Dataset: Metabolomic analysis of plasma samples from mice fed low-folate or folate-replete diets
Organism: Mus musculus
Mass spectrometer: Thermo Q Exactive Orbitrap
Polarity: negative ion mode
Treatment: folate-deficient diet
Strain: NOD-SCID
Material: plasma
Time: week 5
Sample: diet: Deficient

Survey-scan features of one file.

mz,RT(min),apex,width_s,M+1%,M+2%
223.040,5.82,8.0e4,14,-,-
89.029,5.84,4.2e5,20,-,-
188.049,5.84,3.8e5,16,-,-
233.084,5.84,1.5e5,13,-,-
146.046,5.84,1.4e5,9,-,-
206.047,5.84,1.1e5,72,-,-
223.799,5.86,4.8e5,30,-,-
89.034,5.86,4.7e5,10,-,-
89.031,5.86,3.5e5,12,-,-
151.040,5.86,3.3e5,19,-,-
619.303,5.86,1.6e5,8,-,-
107.050,5.86,8.9e4,10,-,-
89.017,5.88,3.5e5,16,-,-
116.935,5.88,2.3e5,236,-,-
187.055,5.88,1.9e5,17,-,-
697.485,5.90,1.0e5,19,-,-
200.105,5.90,9.2e4,14,-,-
205.833,5.92,2.7e5,39,-,-
89.007,5.92,2.0e5,17,-,-
243.018,5.92,1.9e5,17,-,-
170.119,5.92,7.8e4,14,-,-
227.794,5.92,5.1e4,6,-,-
203.835,5.94,2.8e5,28,-,-
158.127,5.94,5.8e4,101,-,-
200.062,5.95,3.2e5,12,-,-
73.030,5.95,2.4e5,16,-,-
247.064,5.95,2.0e5,9,-,-
257.925,5.95,6.8e4,20,-,-
122.968,5.95,6.5e4,9,-,-
429.375,5.95,5.0e4,7,-,-
168.082,5.97,1.1e5,287,-,-
90.954,5.97,8.6e4,33,-,-
203.870,5.97,5.4e4,69,-,-
165.075,5.97,3.7e4,10,-,-
273.077,5.99,9.0e4,9,-,-
186.906,5.99,4.7e4,6,-,-
213.187,5.99,4.2e4,20,-,-
241.218,5.99,4.1e4,47,-,-
784.592,5.99,4.1e4,18,-,-
245.040,5.99,3.9e4,8,-,-
